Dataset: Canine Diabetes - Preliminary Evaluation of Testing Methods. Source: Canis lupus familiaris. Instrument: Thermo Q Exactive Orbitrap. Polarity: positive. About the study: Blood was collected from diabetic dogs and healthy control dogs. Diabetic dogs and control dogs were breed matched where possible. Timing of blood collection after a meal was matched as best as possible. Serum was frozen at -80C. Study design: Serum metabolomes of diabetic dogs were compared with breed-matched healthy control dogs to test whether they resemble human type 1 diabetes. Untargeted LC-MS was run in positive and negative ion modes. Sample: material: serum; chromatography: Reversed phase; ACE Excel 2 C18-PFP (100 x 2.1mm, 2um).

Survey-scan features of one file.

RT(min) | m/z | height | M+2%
14.76 | 91.008 | 3.0e5 | -
14.76 | 70.991 | 1.8e5 | -
14.77 | 113.070 | 4.0e5 | -
14.77 | 85.076 | 1.3e6 | -
14.77 | 103.086 | 5.1e5 | -
14.77 | 417.335 | 2.0e5 | -
14.79 | 110.990 | 2.8e5 | -
14.80 | 103.086 | 4.8e5 | -
14.80 | 74.060 | 4.8e5 | -
14.80 | 167.012 | 1.8e5 | -
14.80 | 336.310 | 6.3e5 | -
14.80 | 89.507 | 6.0e5 | -
14.80 | 89.008 | 4.7e5 | -
14.80 | 463.130 | 4.7e5 | 31
14.80 | 341.265 | 3.6e5 | -
14.80 | 256.299 | 3.2e5 | -
14.80 | 140.068 | 2.2e5 | -
14.80 | 319.283 | 3.6e5 | -
14.81 | 445.119 | 4.9e5 | 29
14.81 | 480.156 | 4.5e5 | 28
14.81 | 485.111 | 2.4e5 | -
14.82 | 111.054 | 1.7e5 | -
14.83 | 394.352 | 1.2e6 | -
14.84 | 89.507 | 5.5e5 | -
14.84 | 89.008 | 5.1e5 | -
14.84 | 399.307 | 4.7e5 | -
14.84 | 126.102 | 2.3e5 | -
14.84 | 377.325 | 3.8e5 | -
14.84 | 395.355 | 2.7e5 | -
14.84 | 87.055 | 1.9e5 | -
14.85 | 91.008 | 2.8e5 | -
14.85 | 286.310 | 3.5e5 | -
14.86 | 81.520 | 3.6e5 | -
14.86 | 109.022 | 3.7e5 | -
14.86 | 89.008 | 4.7e5 | -
14.88 | 638.401 | 5.3e5 | 9
14.89 | 109.022 | 4.2e5 | -
14.89 | 92.503 | 2.7e5 | -
14.89 | 89.507 | 6.3e5 | -
14.89 | 89.008 | 5.2e5 | -
